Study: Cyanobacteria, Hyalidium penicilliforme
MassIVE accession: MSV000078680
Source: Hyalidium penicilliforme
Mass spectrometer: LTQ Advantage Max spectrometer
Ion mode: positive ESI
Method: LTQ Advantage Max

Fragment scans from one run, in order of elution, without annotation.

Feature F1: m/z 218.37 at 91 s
MZ	relative abundance
85.993	14
87.985	16
100.090	8
112.885	7
116.119	5
158.953	8
175.052	4
194.782	5
200.074	19
201.163	100
212.100	4
212.789	18
213.926	5

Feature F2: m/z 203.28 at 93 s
MZ	relative abundance
127.903	5
157.033	31
180.876	8
184.905	5
198.826	100

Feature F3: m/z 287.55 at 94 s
MZ	relative abundance
130.088	10
199.018	19
201.778	11
226.255	10
227.125	11
237.245	12
244.828	11
255.078	19
256.149	10
257.189	13
258.149	11
258.837	64
259.777	15
263.094	25
263.823	100
264.998	30
268.087	11
268.946	53
270.209	37
272.820	17
277.939	33
278.758	11

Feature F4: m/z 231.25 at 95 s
MZ	relative abundance
83.939	36
84.958	9
110.002	10
126.049	63
129.070	14
130.081	87
154.040	17
171.959	100
172.925	13
174.954	14
184.855	18
186.902	12
189.040	27
196.083	46
203.002	49
207.795	14
210.856	9
213.190	34
216.803	24
219.010	19
220.032	26
226.237	12

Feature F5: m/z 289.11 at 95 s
MZ	relative abundance
175.127	4
186.077	11
209.147	10
211.975	14
214.219	5
220.979	16
230.103	96
241.166	6
242.978	7
244.897	4
257.176	4
264.749	6
265.785	98
271.092	21
274.088	100
274.806	7
275.825	7
278.920	4
283.187	19
283.798	39

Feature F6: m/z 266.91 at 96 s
MZ	relative abundance
135.101	23
150.115	12
188.978	12
207.044	8
208.156	9
208.903	68
220.261	11
225.113	68
230.132	8
234.121	24
235.067	33
237.027	8
237.855	8
238.749	10
239.956	11
248.149	47
249.008	100
252.273	18
252.906	32
256.954	15
257.909	16
259.074	10

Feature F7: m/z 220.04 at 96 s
MZ	relative abundance
88.063	6
116.144	8
130.040	6
142.114	6
144.079	5
155.028	14
155.980	18
159.946	11
174.065	38
174.911	4
176.901	7
177.916	21
185.092	7
187.114	4
191.976	13
200.151	11
202.119	100
203.174	7
204.783	5
209.892	23
213.069	4
214.900	67

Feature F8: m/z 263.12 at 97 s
MZ	relative abundance
129.022	5
156.990	7
186.852	4
188.908	14
202.950	11
230.990	56
232.924	17
234.935	100
239.749	27
245.061	10
251.748	6

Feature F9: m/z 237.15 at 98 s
MZ	relative abundance
143.042	14
144.084	19
145.090	32
154.949	56
160.057	10
160.821	12
162.873	26
166.203	15
174.192	9
176.857	16
186.810	10
188.783	12
191.043	8
193.219	10
201.041	20
203.831	10
204.957	35
211.074	9
211.765	14
216.881	15
219.107	100
229.800	12

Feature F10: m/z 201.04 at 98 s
MZ	relative abundance
114.014	13
141.000	100
157.133	22
182.929	4
183.984	5

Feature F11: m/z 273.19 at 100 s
MZ	relative abundance
128.082	6
213.066	9
216.778	6
227.051	100
230.923	5
234.055	8
241.075	11
255.258	10
258.054	13
263.836	5
267.102	6

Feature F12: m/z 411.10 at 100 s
MZ	relative abundance
245.062	100
248.925	29
274.701	15
286.900	7
334.809	19
364.849	71
382.744	15

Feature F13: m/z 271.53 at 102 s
MZ	relative abundance
190.924	17
192.848	15
207.768	17
210.773	16
211.892	36
212.811	27
225.158	22
226.072	15
233.049	16
235.014	15
238.978	43
240.072	52
242.835	62
245.977	24
248.044	51
253.060	100
254.085	70
256.288	26
256.921	82
259.746	40
265.169	23
265.834	16

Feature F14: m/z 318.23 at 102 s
MZ	relative abundance
229.276	37
229.977	19
240.102	35
241.848	32
257.067	20
258.032	46
259.050	26
271.133	19
271.923	34
274.291	36
275.803	47
286.226	50
289.147	97
289.869	100
293.983	27
298.161	27
300.142	91
305.777	31
308.716	18
309.736	24
311.181	23
312.332	49

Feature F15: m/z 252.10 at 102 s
MZ	relative abundance
104.081	31
131.993	7
135.963	100
216.091	7
233.949	16
237.901	8

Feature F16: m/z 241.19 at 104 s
MZ	relative abundance
84.046	23
128.096	45
143.101	5
144.047	19
156.939	6
158.138	4
164.887	12
181.092	11
196.018	100
197.069	7
198.211	4
198.818	6
205.171	4
213.090	15
216.926	10
217.812	14
220.149	7
220.968	10
222.885	66
226.105	17
226.833	81
231.874	4

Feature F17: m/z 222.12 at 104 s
MZ	relative abundance
130.077	7
142.157	11
144.163	11
145.838	8
158.051	16
164.058	7
176.191	27
178.156	20
180.928	5
183.855	12
186.121	11
190.158	41
192.021	6
194.092	11
198.814	100
201.808	10
204.167	52
206.967	6
207.776	48
209.776	11
212.065	22
214.949	30

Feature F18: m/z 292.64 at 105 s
MZ	relative abundance
215.812	8
216.814	8
218.102	9
232.110	33
232.950	32
235.235	6
246.171	23
247.031	9
248.040	9
250.215	8
256.140	7
260.268	12
261.095	10
264.851	12
268.151	18
268.754	100
274.251	38
275.087	42
277.290	15
277.922	29
280.122	8
284.172	10

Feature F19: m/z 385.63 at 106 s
MZ	relative abundance
288.693	52
306.852	25
327.235	33
330.907	39
340.013	38
341.197	35
350.346	35
353.322	32
362.076	57
366.257	58
367.210	100
368.177	54
371.356	39
372.454	24
373.883	33
374.824	59
375.692	26
376.462	63
377.177	45
378.669	93
379.853	40
384.106	29

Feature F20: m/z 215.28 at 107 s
MZ	relative abundance
98.098	6
98.909	6
115.959	46
127.972	8
129.111	7
136.976	9
142.081	8
156.098	13
158.931	31
171.851	8
173.813	7
178.932	8
182.998	18
186.938	24
191.176	7
192.089	6
192.886	5
197.063	48
200.008	10
200.804	45
202.843	13
209.774	100

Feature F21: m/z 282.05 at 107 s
MZ	relative abundance
136.008	20
150.059	5
236.040	5
250.162	9
258.733	100
261.822	6
264.179	21
267.780	47
272.827	4
275.337	17

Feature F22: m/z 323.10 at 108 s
MZ	relative abundance
161.035	7
187.039	8
231.025	5
277.091	26
293.715	11
294.731	73
299.691	100

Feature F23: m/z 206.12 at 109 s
MZ	relative abundance
60.032	5
127.907	34
132.114	8
141.951	5
145.859	14
146.992	48
163.168	8
163.990	21
170.054	13
173.820	11
177.846	30
180.983	8
182.940	100
188.009	52
191.928	21
197.106	7
197.953	5
202.043	11
204.020	11

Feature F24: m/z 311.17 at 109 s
MZ	relative abundance
136.005	19
195.001	16
229.887	32
233.045	28
234.964	19
250.789	42
264.257	23
264.886	79
269.045	23
272.145	23
275.052	24
279.288	20
282.114	16
282.747	58
287.691	68
288.722	19
293.202	51
296.740	100
299.127	22
300.816	18
305.007	18
307.723	16

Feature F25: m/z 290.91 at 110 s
MZ	relative abundance
158.068	11
213.154	10
217.068	10
230.151	11
231.001	26
245.010	15
247.312	9
254.812	11
258.266	8
259.045	24
261.092	12
261.972	8
262.764	100
267.320	19
267.921	26
271.902	13
272.915	49
275.195	10
275.823	20
276.776	77
284.790	17
287.093	9

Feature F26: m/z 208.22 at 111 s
MZ	relative abundance
102.926	11
107.087	5
130.883	100
144.041	6
149.051	41
184.916	7
190.110	11

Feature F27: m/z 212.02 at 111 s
MZ	relative abundance
70.007	8
100.036	6
112.040	6
118.072	6
122.963	7
136.139	16
139.897	12
141.943	8
156.036	7
162.047	9
163.892	12
167.059	10
170.131	16
170.877	7
174.164	10
180.191	24
188.951	19
194.115	100
196.930	16
197.832	22
201.245	20
201.894	38

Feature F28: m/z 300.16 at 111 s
MZ	relative abundance
138.051	8
212.000	7
223.824	12
226.128	7
242.107	7
254.283	15
256.321	6
257.310	8
258.072	6
258.824	8
260.082	18
261.883	7
268.100	27
271.985	11
276.766	34
282.251	100
283.964	12
285.185	12
285.810	31
289.122	10
291.302	20
294.767	10

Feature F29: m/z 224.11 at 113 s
MZ	relative abundance
122.126	7
127.975	8
135.978	9
155.965	11
164.004	66
165.040	27
165.906	8
168.036	27
171.945	8
173.854	51
178.075	100
192.109	51
196.144	26
200.782	86
203.011	7
205.995	89
210.098	20
211.968	15
215.266	25
216.015	12
217.273	20
222.188	9

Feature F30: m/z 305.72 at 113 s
MZ	relative abundance
136.120	22
158.198	41
232.046	10
244.250	24
245.085	23
246.203	21
256.036	9
259.187	13
260.095	34
264.010	10
273.079	22
274.059	10
275.265	11
277.902	12
282.884	17
287.061	44
288.046	50
290.160	33
291.043	77
291.862	100
297.249	10
304.160	11

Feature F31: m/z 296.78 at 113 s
MZ	relative abundance
164.030	63
198.789	9
218.958	7
238.832	8
246.109	15
250.271	9
251.069	10
252.299	8
256.881	11
258.274	7
259.137	8
264.270	16
265.203	35
267.244	12
278.134	100
279.146	54
280.760	11
282.127	42
282.757	45
285.817	7
287.809	16
290.963	10

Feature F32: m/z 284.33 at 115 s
MZ	relative abundance
152.071	22
235.121	100
239.166	26
252.211	9
255.108	23
260.790	16
262.052	5
266.082	50
266.990	5
269.844	11
275.088	22

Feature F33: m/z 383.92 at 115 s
MZ	relative abundance
252.139	100
296.246	10
310.164	11
314.711	12
323.948	15
336.930	10
340.218	10
346.895	14
347.702	10
352.271	14
354.161	24
355.136	9
362.784	9
365.331	38
366.103	27
367.923	19
372.085	23
374.303	17
374.973	32
375.779	18
380.955	11
381.673	9

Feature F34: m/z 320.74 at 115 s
MZ	relative abundance
158.128	26
273.892	20
275.221	68
284.118	38
284.964	25
288.089	33
289.081	50
290.353	23
292.046	36
292.847	37
296.827	53
297.857	68
298.722	49
300.785	24
302.031	96
303.057	52
305.309	24
306.342	30
310.901	35
311.900	100
314.212	43
315.322	29

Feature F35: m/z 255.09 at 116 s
MZ	relative abundance
128.106	7
130.115	9
137.074	6
173.991	8
176.905	12
180.983	13
186.238	15
191.181	9
196.237	24
205.129	11
209.142	100
212.822	25
213.876	7
222.988	15
226.945	17
235.013	12
236.954	90
240.090	13
241.983	9
244.785	18
245.722	8
246.833	9

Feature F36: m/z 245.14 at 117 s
MZ	relative abundance
184.854	6
197.003	5
199.240	33
202.827	4
212.962	6
216.039	5
216.972	19
221.817	100
227.026	7
233.892	4

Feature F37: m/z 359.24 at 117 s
MZ	relative abundance
147.110	10
161.122	29
170.978	19
198.973	100
212.945	8
227.214	8
246.220	18
269.859	53
300.368	12
315.117	12
316.278	9
323.085	9
327.092	9
335.362	16
336.981	18
338.186	11
341.266	43
342.403	11
348.286	8
349.881	18
350.723	21
353.374	10

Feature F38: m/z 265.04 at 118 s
MZ	relative abundance
184.036	35
190.885	5
191.951	6
192.781	6
205.202	5
214.840	10
218.906	5
221.228	5
222.978	37
232.898	19
236.868	16
240.065	17
241.765	31
245.065	6
246.133	12
246.994	79
248.211	6
255.007	12
255.720	100
256.714	6
257.849	6

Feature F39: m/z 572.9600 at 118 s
MZ	relative abundance
340.948	10
365.137	32
388.087	9
406.759	19
436.483	9
446.708	10
467.994	11
508.064	13
526.750	100
527.760	18
536.941	29
537.840	8
541.515	9
543.651	10
545.404	20
550.045	12
551.226	26
554.147	25
555.224	20
563.231	22
565.567	24
567.457	10

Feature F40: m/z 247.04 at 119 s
MZ	relative abundance
218.930	10
223.275	12
223.921	100
232.875	7

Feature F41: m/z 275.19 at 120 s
MZ	relative abundance
158.170	7
172.961	8
214.891	6
229.063	13
232.824	10
242.915	6
245.972	18
246.746	100
257.013	9

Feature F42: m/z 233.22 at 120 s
MZ	relative abundance
74.005	6
99.968	5
101.038	6
101.987	9
129.879	6
146.038	24
171.038	19
173.093	8
174.055	6
174.894	6
187.120	100
189.091	100
190.171	5
190.846	40
205.033	4
215.142	36
217.133	23
218.099	5

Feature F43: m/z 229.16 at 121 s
MZ	relative abundance
86.090	5
115.966	100
151.042	6
197.055	4
200.858	5
211.072	6

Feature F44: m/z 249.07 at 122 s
MZ	relative abundance
146.867	7
187.008	32
188.943	54
200.912	5
202.203	7
203.226	7
219.036	10
220.926	14
225.172	16
225.895	100
231.025	33
240.280	7
242.259	4

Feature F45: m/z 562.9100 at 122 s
MZ	relative abundance
304.802	13
365.198	100
400.388	8
406.882	39
415.235	4
421.494	6
454.867	6
457.145	6
481.741	13
490.817	8
500.448	6
508.609	5
526.164	33
526.961	77
533.943	4
544.087	25
545.287	18

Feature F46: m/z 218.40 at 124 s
MZ	relative abundance
86.063	4
99.980	18
145.971	9
159.048	6
172.019	9
190.134	8
194.923	21
200.046	27
201.046	100

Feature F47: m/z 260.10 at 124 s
MZ	relative abundance
112.044	23
113.052	19
133.909	23
147.009	10
160.114	16
186.104	16
200.176	25
201.227	18
214.128	100
216.174	21
218.186	9
228.105	19
232.060	34
233.185	16
242.171	46
243.052	21
244.755	11
245.875	31
247.035	9
250.304	14
251.258	19
254.749	31

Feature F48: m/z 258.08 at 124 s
MZ	relative abundance
197.981	6
200.086	6
202.030	5
216.023	5
216.775	4
233.981	27
234.884	100
239.829	22
247.816	5
249.870	6

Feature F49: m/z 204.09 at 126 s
MZ	relative abundance
84.983	7
85.912	18
113.024	8
130.030	4
131.992	13
133.063	21
144.063	15
144.990	10
147.955	10
158.067	100
159.097	6
161.992	7
172.128	6
174.070	5
174.849	11
176.003	36
179.914	6
180.882	45
182.928	25
186.110	57
200.056	7
200.911	18

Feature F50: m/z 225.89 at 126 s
MZ	relative abundance
111.958	12
123.125	4
164.041	6
165.818	4
180.093	8
194.084	8
208.095	23
211.268	11
211.980	16
213.116	6
213.837	7
217.996	8
220.795	100

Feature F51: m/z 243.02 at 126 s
MZ	relative abundance
164.916	13
166.885	5
169.058	5
174.864	5
176.853	8
181.180	4
183.159	9
186.831	4
197.159	43
211.205	12
215.083	100
216.250	6
216.916	5
223.030	5
225.032	30
228.233	10
229.270	6
234.180	20
239.815	7

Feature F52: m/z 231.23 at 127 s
MZ	relative abundance
71.934	84
86.002	100
118.012	7
130.032	9
132.135	27
146.850	11
170.916	17
171.999	11
173.047	20
174.961	10
184.956	33
188.003	18
189.929	8
199.044	12
202.899	80
207.872	17
213.053	44
215.974	11
216.773	32
220.791	26
221.913	15
225.781	8

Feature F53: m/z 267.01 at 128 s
MZ	relative abundance
137.047	8
151.124	7
190.786	10
208.184	26
209.008	19
209.874	9
220.233	9
221.137	8
222.006	16
224.793	20
229.122	11
237.280	15
242.249	21
244.750	22
246.057	18
246.936	22
248.892	100
250.997	30
255.181	11
257.896	11
260.739	17
261.749	30

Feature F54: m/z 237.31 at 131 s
MZ	relative abundance
123.881	7
132.996	5
143.026	6
155.162	5
160.176	6
161.115	4
166.039	23
178.097	8
190.911	10
195.078	5
195.767	11
206.132	8
208.877	9
213.178	29
213.789	52
214.859	22
219.050	100
220.136	12
223.824	8
226.823	13
230.868	34
233.775	6

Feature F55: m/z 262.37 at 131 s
MZ	relative abundance
131.995	20
133.032	17
142.052	17
189.102	11
202.125	23
213.770	13
216.127	9
217.160	6
222.765	5
229.831	33
231.096	50
231.858	22
232.865	15
234.141	17
234.812	41
238.962	11
242.201	5
242.970	12
243.880	100
245.030	30
248.113	6
256.113	8

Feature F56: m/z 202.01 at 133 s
MZ	relative abundance
83.970	12
94.024	6
131.089	13
141.130	6
142.079	34
143.143	7
148.178	15
156.004	10
158.156	7
160.144	6
165.862	8
174.052	15
178.025	5
178.845	8
180.869	7
184.113	100
184.929	6
185.877	9
189.969	34
197.815	5
198.892	6
200.077	9

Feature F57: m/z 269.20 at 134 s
MZ	relative abundance
136.062	33
137.040	79
191.212	8
193.958	11
202.221	9
209.809	11
212.073	18
219.044	9
223.080	8
225.761	12
232.865	8
237.072	57
239.139	17
241.282	13
244.297	10
251.052	100
253.073	14
255.319	10
258.717	31
259.774	30
260.725	8
262.947	14

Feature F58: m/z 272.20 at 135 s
MZ	relative abundance
191.135	18
240.065	49
244.076	4
248.729	33
253.945	15
256.251	10
256.918	100
262.939	10
266.234	7

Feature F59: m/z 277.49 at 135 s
MZ	relative abundance
160.069	13
189.126	13
192.039	29
192.895	47
217.109	14
218.226	29
219.173	37
220.078	12
231.127	26
232.053	31
232.871	29
235.036	39
241.973	17
245.159	68
246.242	48
254.839	32
259.170	100
260.096	43
263.157	22
265.976	21
271.822	16
273.005	16

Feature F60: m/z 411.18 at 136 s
MZ	relative abundance
244.998	70
249.020	27
274.277	5
275.074	6
286.732	5
304.691	100
334.966	20
346.732	5
350.927	7
363.961	6
364.952	71
381.168	8
382.804	13
393.220	7
402.235	5
405.668	5

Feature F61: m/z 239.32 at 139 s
MZ	relative abundance
134.977	5
142.906	26
146.839	5
154.131	5
178.926	24
190.842	5
196.856	18
202.920	10
207.211	5
210.992	7
216.829	6
219.212	6
220.963	100
222.148	8
224.757	8
229.241	20
229.860	98
231.059	5
232.968	21

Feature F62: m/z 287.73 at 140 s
MZ	relative abundance
84.071	15
115.922	7
129.954	100
130.995	8
144.057	9
174.919	7
189.190	13
228.107	48
229.172	10
242.273	9
254.936	7
256.004	7
258.715	16
265.050	15
269.148	19
270.140	17
272.897	9
274.698	10
277.053	7
278.286	15
281.902	7
285.074	10

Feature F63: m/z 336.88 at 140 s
MZ	relative abundance
152.047	24
153.123	29
184.977	17
232.201	14
255.973	40
262.735	15
277.151	17
278.226	25
290.175	38
291.234	40
300.016	46
304.185	22
305.139	21
308.171	37
308.887	86
314.248	36
316.194	14
318.095	30
319.120	100
321.783	39
327.051	49
327.846	56
